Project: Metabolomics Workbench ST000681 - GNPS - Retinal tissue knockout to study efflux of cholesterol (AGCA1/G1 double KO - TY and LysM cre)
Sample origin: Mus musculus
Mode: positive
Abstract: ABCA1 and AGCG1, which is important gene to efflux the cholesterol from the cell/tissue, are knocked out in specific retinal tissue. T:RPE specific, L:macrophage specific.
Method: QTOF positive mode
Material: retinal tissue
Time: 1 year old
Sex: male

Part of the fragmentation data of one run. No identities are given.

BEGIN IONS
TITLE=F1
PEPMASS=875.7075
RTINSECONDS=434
875.7183 50
871.7012 69
793.6334 99
793.5623 110
792.6301 125
788.6205 999
652.5394 135
651.5359 40
184.0741 150
END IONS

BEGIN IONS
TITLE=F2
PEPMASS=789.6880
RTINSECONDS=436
787.1024 155
785.6517 51
525.3752 35
185.0759 314
184.9619 42
184.0736 999
125.0006 52
END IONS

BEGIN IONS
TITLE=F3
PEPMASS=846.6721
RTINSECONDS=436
846.6614 292
814.6301 327
788.6129 999
184.0735 225
END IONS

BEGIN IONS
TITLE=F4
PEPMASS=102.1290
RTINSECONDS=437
102.1286 999
60.0838 272
60.0472 927
58.0679 35
END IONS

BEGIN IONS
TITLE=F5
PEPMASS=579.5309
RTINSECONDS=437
579.5327 193
391.2838 212
301.1415 80
279.1582 68
167.0331 85
149.0233 999
END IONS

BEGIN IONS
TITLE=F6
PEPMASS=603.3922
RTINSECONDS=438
579.6030 38
579.5380 999
579.4474 44
561.5350 63
391.2876 486
301.1403 410
279.1595 138
262.2651 41
167.0333 106
149.0236 895
END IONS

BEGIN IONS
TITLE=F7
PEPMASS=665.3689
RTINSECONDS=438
665.3732 270
623.3320 618
605.3159 672
603.5794 102
579.5340 999
567.2621 181
511.2072 77
391.2862 473
301.1396 434
279.1589 162
279.1126 91
271.2087 98
215.1422 129
149.0239 385
END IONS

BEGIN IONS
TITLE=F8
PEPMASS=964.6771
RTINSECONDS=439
964.6797 887
864.6474 999
862.6346 35
184.0736 201
END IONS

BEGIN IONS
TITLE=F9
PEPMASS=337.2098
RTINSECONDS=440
281.1670 86
207.0918 66
206.0895 39
151.0285 613
150.0278 533
149.0244 402
123.0356 37
59.0637 999
END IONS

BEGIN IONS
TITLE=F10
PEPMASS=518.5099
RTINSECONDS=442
478.4015 214
478.3755 305
418.4507 55
381.3087 66
381.2853 39
252.2724 43
159.0661 200
151.0978 999
133.0937 31
133.0845 87
89.0614 63
END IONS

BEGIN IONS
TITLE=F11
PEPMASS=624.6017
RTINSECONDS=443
624.6039 999
605.5291 13
605.3169 407
588.5321 62
549.2501 13
548.5400 35
335.1788 38
279.1148 71
271.2076 21
223.0517 22
59.0638 221
END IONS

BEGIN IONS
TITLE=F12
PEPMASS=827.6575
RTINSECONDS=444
827.6541 999
802.6324 998
802.5572 30
784.5298 39
776.5950 320
773.6083 35
768.5826 115
644.5948 61
184.0736 147
END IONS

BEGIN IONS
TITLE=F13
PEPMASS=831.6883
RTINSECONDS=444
831.6942 999
827.6590 458
827.5377 20
802.6310 160
784.5369 27
776.6117 28
776.5544 16
773.6180 25
771.5134 17
768.5897 71
644.5961 39
184.0736 288
END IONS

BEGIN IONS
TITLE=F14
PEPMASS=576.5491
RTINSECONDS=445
576.5545 999
377.3307 22
377.3189 28
280.1663 29
195.1227 532
177.1097 33
151.0940 32
149.0212 30
133.0870 117
89.0617 23
END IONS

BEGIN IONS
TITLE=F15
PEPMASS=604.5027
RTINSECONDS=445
604.5067 892
576.5540 999
377.3280 52
195.1235 329
END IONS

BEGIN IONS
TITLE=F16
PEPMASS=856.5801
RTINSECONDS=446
856.5803 999
797.5071 119
673.5206 85
653.6531 340
653.5637 12
653.5291 11
653.4189 10
604.5074 267
576.5548 136
566.5431 10
548.5361 54
264.2682 22
END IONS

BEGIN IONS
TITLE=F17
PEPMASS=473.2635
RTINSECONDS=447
473.2699 999
445.0372 21
413.2632 88
301.1435 34
88.1138 24
59.0633 686
END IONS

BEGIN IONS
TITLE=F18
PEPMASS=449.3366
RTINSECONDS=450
449.3387 224
413.2679 999
366.2580 90
337.2165 39
301.1422 363
59.0634 786
END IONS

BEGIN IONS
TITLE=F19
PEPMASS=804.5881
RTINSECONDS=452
804.5839 504
772.6184 999
770.5999 124
748.6165 215
631.5638 226
413.3046 35
184.0739 190
END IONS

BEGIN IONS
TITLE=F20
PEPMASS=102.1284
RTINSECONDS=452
102.1296 999
74.0985 19
60.0844 316
60.0482 580
58.0688 32
END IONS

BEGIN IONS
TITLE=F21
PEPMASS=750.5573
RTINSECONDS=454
750.5558 999
748.1682 14
721.5076 324
88.1139 107
END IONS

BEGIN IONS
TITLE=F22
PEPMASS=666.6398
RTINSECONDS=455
666.6340 832
660.5535 999
643.5273 356
625.5142 205
615.4965 178
610.5374 103
610.3944 159
575.5071 191
361.2726 222
339.2893 993
313.2728 116
311.2930 159
287.2364 156
269.2262 121
END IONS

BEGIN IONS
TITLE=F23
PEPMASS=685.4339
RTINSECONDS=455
685.4324 999
666.6389 119
666.5059 167
666.4434 24
660.5535 81
643.5282 37
625.5206 17
610.3966 28
575.5015 17
554.3403 24
498.2782 16
497.2717 16
339.2871 59
311.2941 32
END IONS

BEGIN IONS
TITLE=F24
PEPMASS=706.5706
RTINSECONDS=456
706.5695 505
685.4337 999
666.6385 46
666.4860 94
660.5566 37
565.5530 503
END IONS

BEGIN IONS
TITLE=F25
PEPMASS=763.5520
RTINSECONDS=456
706.5704 749
685.4346 887
666.6393 39
666.4998 54
565.5551 999
185.0768 55
184.0732 344
101.1082 60
END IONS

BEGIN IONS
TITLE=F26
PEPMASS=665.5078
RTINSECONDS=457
648.5977 30
609.3958 999
608.3962 225
553.3351 703
552.3345 254
551.3380 55
497.2747 470
496.2715 346
495.2694 85
441.2085 66
440.2141 117
439.2016 37
384.1436 46
END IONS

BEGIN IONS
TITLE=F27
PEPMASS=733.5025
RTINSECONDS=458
733.5094 63
730.5739 999
665.4774 63
592.5710 147
589.5524 170
462.2961 31
392.2929 288
339.2896 686
294.3133 32
END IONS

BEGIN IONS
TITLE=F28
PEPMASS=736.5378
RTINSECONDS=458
736.5488 573
733.5848 637
733.4919 39
730.5722 999
665.4984 30
592.5727 325
589.5534 133
392.2916 193
339.2894 413
184.0733 76
74.0977 32
END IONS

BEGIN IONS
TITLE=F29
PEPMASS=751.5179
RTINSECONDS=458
736.5620 867
733.5873 482
733.5114 100
730.5754 999
665.4717 40
663.4565 55
592.5749 359
589.5555 114
392.2935 131
339.2910 252
185.0772 31
184.0724 82
89.1162 67
88.1136 434
END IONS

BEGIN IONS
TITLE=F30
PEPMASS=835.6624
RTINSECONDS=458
835.6597 999
812.6134 553
809.6482 101
790.6300 29
776.5920 148
753.5418 92
750.5781 21
652.5984 71
629.5468 58
607.5649 23
184.0727 25
END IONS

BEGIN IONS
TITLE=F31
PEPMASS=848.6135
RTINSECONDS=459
835.6642 670
812.6096 164
792.5523 252
790.6320 999
776.5925 193
652.5950 119
651.5333 372
184.0738 130
END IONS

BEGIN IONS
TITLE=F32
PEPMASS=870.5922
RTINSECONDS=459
870.5966 157
848.6559 501
835.6677 119
814.5384 42
812.6104 56
792.5538 193
790.6342 999
651.5324 373
184.0732 92
END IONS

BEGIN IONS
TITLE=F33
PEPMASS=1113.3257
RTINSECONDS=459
1113.3406 121
870.6777 196
870.6015 373
848.6472 487
835.6807 36
835.6537 55
814.5339 149
812.6149 123
792.5554 200
790.6286 999
783.6154 67
673.5232 33
651.5298 249
642.5940 43
END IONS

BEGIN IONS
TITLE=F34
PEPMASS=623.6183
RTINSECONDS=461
623.6186 692
565.5657 999
327.3382 79
310.3117 229
309.3265 82
299.3073 78
282.2798 205
281.2948 69
59.0633 127
END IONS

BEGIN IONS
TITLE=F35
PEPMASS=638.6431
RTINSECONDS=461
623.6163 999
623.5042 82
621.5347 109
621.3082 60
603.5234 138
565.5640 716
365.2933 65
364.2942 63
315.2790 55
314.2761 78
313.2727 59
310.3094 85
282.2795 72
59.0628 164
END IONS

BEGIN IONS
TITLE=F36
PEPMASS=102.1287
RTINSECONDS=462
102.1287 999
60.0835 281
60.0473 629
58.0682 32
END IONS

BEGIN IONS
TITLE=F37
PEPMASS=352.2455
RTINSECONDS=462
352.2430 114
317.2695 50
211.1138 41
127.0916 31
74.0987 999
59.0520 87
END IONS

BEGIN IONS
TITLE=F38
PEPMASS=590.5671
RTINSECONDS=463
590.5735 48
579.5331 260
579.2922 99
478.3889 151
352.3592 77
301.1422 999
195.1251 33
END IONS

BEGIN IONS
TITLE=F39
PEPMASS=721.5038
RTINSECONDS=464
721.5077 999
663.4567 513
641.5121 557
636.5555 57
619.5266 28
607.3893 269
601.5198 52
580.5397 59
551.3271 260
495.2645 286
439.2043 76
383.1373 23
313.2755 18
59.0628 76
END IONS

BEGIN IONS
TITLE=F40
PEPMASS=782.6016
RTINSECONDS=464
782.5980 999
723.4951 23
721.5092 504
663.4527 170
641.5872 385
641.5128 71
636.5588 22
607.3899 76
580.5436 42
551.3288 60
495.2666 67
421.3278 21
363.2823 25
362.2772 27
END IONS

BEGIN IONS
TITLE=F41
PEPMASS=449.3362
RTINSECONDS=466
449.3391 245
366.2637 172
337.2137 32
301.1416 322
279.0933 40
59.0631 999
END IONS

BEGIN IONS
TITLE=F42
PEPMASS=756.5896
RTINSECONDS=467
756.5837 999
748.5917 790
694.5396 111
660.5503 44
615.5699 84
607.5673 912
579.5341 528
552.5248 31
392.2925 124
365.3064 222
184.0741 28
END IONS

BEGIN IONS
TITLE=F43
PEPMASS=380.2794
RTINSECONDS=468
313.2767 386
313.1479 123
309.2297 39
205.0847 86
149.0242 369
102.1285 999
60.0836 67
END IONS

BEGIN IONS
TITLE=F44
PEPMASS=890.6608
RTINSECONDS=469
890.6609 405
796.5779 470
774.6010 698
655.5663 77
633.5811 999
591.4984 210
184.0749 66
END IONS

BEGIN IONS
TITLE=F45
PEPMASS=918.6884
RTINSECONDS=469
918.6968 999
890.6602 711
796.5900 334
796.5327 27
774.6000 632
753.5502 33
655.5667 89
633.5831 811
591.4963 187
184.0729 280
END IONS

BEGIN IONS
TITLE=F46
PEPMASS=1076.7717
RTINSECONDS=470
1076.7775 472
1040.7104 470
1018.7232 999
981.6382 142
857.6443 118
184.0731 44
END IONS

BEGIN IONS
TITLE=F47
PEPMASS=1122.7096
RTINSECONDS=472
1122.7136 269
1056.6849 999
1040.7007 140
997.6052 151
808.6240 95
667.6021 33
END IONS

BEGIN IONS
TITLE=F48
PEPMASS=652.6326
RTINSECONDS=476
652.6353 999
650.5560 8
594.5822 41
576.5723 212
558.5624 25
546.5612 8
292.3003 43
282.2796 16
264.2693 97
252.2703 10
59.0634 142
END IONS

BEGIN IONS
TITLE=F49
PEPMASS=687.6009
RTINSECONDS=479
681.6797 146
675.5399 408
670.5504 422
664.4514 934
652.5377 366
633.4890 134
618.5131 928
617.5117 999
616.5625 182
608.3972 252
552.3273 206
386.2798 155
342.3094 944
341.3057 966
END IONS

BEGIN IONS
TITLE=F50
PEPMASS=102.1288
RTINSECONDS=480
102.1290 999
74.0987 19
60.0840 224
60.0478 552
58.0684 30
END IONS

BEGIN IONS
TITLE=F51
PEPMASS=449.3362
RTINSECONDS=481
449.3368 183
366.2637 171
301.1403 360
279.0933 51
59.0636 999
END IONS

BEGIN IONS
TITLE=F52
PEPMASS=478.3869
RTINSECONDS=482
478.3904 217
449.3418 175
366.2651 78
301.1429 183
88.1142 999
END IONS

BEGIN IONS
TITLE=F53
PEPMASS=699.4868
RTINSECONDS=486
699.4832 404
678.6509 244
678.5599 34
678.4825 41
668.5826 999
668.5264 357
663.5828 66
663.4541 36
642.5779 84
628.5370 33
601.5173 74
579.5331 52
END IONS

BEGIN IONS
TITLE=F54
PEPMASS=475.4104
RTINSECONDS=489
475.4128 794
429.2941 66
419.3547 912
419.2376 195
363.1768 354
307.1036 123
301.1429 71
251.0455 129
205.1276 58
167.0709 331
163.1112 216
149.0600 999
107.0503 165
59.0628 113
END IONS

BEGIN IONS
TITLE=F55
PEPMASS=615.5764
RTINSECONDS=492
615.5762 468
593.5963 999
579.6688 31
579.5374 283
579.2940 103
478.3898 129
413.2652 251
327.3354 160
310.3107 379
309.3272 146
301.1421 688
END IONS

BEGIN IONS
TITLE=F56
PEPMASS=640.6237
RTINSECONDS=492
640.6174 575
622.6155 215
615.5785 972
593.5955 999
580.5562 44
579.5355 354
579.2921 71
478.3958 60
478.3752 43
413.2637 290
327.3354 154
310.3083 379
309.3250 126
301.1428 594
END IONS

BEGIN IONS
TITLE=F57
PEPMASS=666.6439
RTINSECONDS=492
666.6414 659
648.6258 120
640.6181 999
631.5543 232
622.6196 391
615.5797 762
593.5947 846
579.5342 241
551.5022 124
478.3945 135
413.2664 220
364.2961 149
310.3109 275
301.1398 400
END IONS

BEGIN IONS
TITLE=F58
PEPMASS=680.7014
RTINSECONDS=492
680.7048 292
666.6393 677
666.5955 328
663.4469 999
649.5703 215
640.6230 653
631.5566 224
622.6168 305
615.5817 586
593.6045 364
593.5799 185
579.5240 163
310.3135 197
301.1443 221
END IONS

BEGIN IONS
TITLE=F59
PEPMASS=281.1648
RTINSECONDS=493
281.1628 98
207.0923 162
206.0911 78
205.0853 48
151.0292 999
150.0272 880
149.0233 628
123.0336 54
122.0341 50
121.0297 51
END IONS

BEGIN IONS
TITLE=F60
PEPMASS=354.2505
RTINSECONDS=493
337.2260 142
281.1681 139
207.0902 140
206.0898 53
175.1335 61
151.0289 999
150.0268 722
149.0235 460
59.0518 62
END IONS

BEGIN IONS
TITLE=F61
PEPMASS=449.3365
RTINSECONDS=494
449.3391 216
354.3665 37
354.2405 64
337.2236 122
281.2381 33
281.1661 56
207.0934 64
151.0287 244
150.0276 188
149.0245 114
59.0634 999
END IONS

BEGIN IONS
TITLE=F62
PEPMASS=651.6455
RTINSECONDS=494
633.5805 199
633.5148 999
633.4879 208
449.3648 183
449.3408 685
449.3261 127
337.2325 118
309.2209 139
281.1686 217
207.0962 101
151.0283 275
150.0258 116
149.0231 297
59.0637 142
END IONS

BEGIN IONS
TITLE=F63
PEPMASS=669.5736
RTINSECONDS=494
652.6061 158
651.6508 450
651.6200 202
651.5236 355
633.6505 111
633.5803 111
633.5667 189
633.5109 800
633.4725 222
449.3378 999
206.0879 114
151.0278 165
150.0277 254
59.0622 267
END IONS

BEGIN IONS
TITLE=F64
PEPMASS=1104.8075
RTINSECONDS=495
1104.8090 411
1068.7407 113
1046.7550 999
1009.6700 50
885.6737 41
184.0736 50
END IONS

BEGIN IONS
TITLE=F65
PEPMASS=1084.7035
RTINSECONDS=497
1084.7134 999
1043.7286 200
1025.6396 120
984.6537 18
972.7395 139
901.6474 12
860.6651 11
END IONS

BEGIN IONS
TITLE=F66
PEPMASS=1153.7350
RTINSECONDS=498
1153.7195 423
1084.7141 999
1068.7321 143
1043.7327 41
1025.6329 172
END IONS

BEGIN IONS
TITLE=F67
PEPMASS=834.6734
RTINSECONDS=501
834.6689 999
670.5489 133
653.5466 11
649.5178 6
385.2737 84
184.0729 103
END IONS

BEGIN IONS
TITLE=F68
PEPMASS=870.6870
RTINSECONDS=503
870.6951 999
720.5580 235
619.5273 562
579.5338 91
184.0733 174
END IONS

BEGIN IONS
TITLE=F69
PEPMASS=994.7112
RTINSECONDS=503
994.7244 410
870.6954 999
720.5644 82
619.5267 186
184.0738 91
END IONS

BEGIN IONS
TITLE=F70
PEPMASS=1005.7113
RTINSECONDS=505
1005.7177 278
864.6923 118
680.6658 999
680.5593 37
680.4791 40
663.4539 248
654.6393 38
607.3897 89
551.3286 63
495.2668 55
END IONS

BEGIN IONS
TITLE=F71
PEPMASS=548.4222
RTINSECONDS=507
548.4232 194
534.5253 999
516.5132 312
294.2777 75
264.2677 182
END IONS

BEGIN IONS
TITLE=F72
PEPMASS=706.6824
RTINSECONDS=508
706.6785 621
691.5868 219
691.4160 255
681.6674 74
664.4432 65
648.6310 122
645.5485 319
644.5931 127
630.6141 535
612.6049 58
413.2656 999
301.1413 320
264.2689 90
59.0629 131
END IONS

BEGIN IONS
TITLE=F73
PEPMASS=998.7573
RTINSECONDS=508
998.7557 999
706.6721 443
691.5921 82
691.4171 110
664.4561 49
648.6255 53
645.6085 29
645.5339 87
644.5872 61
630.6162 205
413.2641 325
301.1397 82
264.2664 33
184.0717 125
END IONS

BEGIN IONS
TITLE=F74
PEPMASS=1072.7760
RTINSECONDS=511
1072.7744 999
792.5563 601
651.5333 460
492.4057 30
184.0739 62
END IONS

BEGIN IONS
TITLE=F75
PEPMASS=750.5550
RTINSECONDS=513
750.5511 345
671.6142 999
666.6165 60
631.5688 45
478.3881 135
449.3342 32
413.2657 98
88.1132 62
END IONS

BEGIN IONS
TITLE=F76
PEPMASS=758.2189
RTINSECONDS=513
758.2221 999
750.5587 130
671.6133 214
631.5652 12
503.1082 115
478.3879 25
429.0898 78
415.0374 47
413.2658 17
359.0286 60
355.0692 54
299.0624 140
281.0522 23
239.0955 25
END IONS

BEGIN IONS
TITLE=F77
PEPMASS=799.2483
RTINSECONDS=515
799.2449 45
694.5334 187
579.5344 999
568.5627 215
END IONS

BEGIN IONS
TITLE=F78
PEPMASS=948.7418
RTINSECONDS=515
948.7385 999
799.2496 26
694.5349 79
579.5339 418
568.5609 100
184.0724 123
END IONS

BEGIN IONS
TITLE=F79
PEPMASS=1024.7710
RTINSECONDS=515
1024.7703 534
974.7568 999
184.0736 128
END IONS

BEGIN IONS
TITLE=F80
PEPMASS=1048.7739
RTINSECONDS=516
1048.7678 999
1045.4246 59
1024.7740 20
974.7617 15
738.5372 8
184.0728 141
124.9995 6
END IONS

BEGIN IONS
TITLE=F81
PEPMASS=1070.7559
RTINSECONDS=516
1070.7498 999
1067.3318 17
1048.7732 90
1011.6776 190
887.6860 111
865.7000 9
184.0728 10
END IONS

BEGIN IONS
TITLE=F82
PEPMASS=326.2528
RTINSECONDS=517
326.2574 178
309.2259 999
303.1720 71
285.1701 99
251.1891 34
193.1398 86
175.1343 106
117.0910 117
88.1128 120
59.0512 391
57.0415 47
END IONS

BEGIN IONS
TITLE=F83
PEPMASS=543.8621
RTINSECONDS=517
537.3993 195
367.1946 999
326.2491 38
309.2279 242
END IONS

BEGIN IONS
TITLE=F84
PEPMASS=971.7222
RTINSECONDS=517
971.7280 526
721.5435 48
720.5338 999
550.3268 130
537.3956 224
367.1937 919
309.2278 94
END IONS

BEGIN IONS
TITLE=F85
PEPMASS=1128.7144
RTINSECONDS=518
1128.7155 293
1106.8285 164
1070.7471 57
1048.7750 999
184.0738 31
END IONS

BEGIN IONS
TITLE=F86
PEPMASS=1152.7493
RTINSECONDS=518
1152.7585 983
1128.7156 875
1106.8262 117
1070.7555 671
1051.7759 46
1048.7709 999
1011.6872 72
END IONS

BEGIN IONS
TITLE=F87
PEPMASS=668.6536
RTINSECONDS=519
668.6495 559
656.5811 999
650.6449 114
632.6380 38
495.4432 360
467.4091 213
439.3775 940
411.3477 373
383.3152 341
183.1742 37
END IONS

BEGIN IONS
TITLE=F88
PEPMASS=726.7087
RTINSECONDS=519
726.7078 147
697.6202 330
697.5876 272
668.6424 999
668.5707 63
656.5827 886
650.6468 390
582.5330 151
495.4409 315
467.4092 118
439.3767 736
411.3473 236
383.3135 285
59.0631 64
END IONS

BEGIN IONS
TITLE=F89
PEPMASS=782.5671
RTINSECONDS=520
782.5645 999
726.7004 148
726.6654 130
723.4874 86
697.6046 467
697.4717 87
668.6470 941
656.5828 747
650.6346 206
495.4442 259
467.4088 198
439.3752 626
411.3459 183
383.3155 192
END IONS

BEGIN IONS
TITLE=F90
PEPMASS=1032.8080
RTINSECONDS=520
1032.8031 107
1000.7728 999
996.7290 108
974.7548 258
184.0735 93
END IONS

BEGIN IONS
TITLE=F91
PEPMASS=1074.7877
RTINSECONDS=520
1074.7845 999
1071.3553 46
1032.8108 8
1000.7769 21
974.7594 20
184.0727 114
END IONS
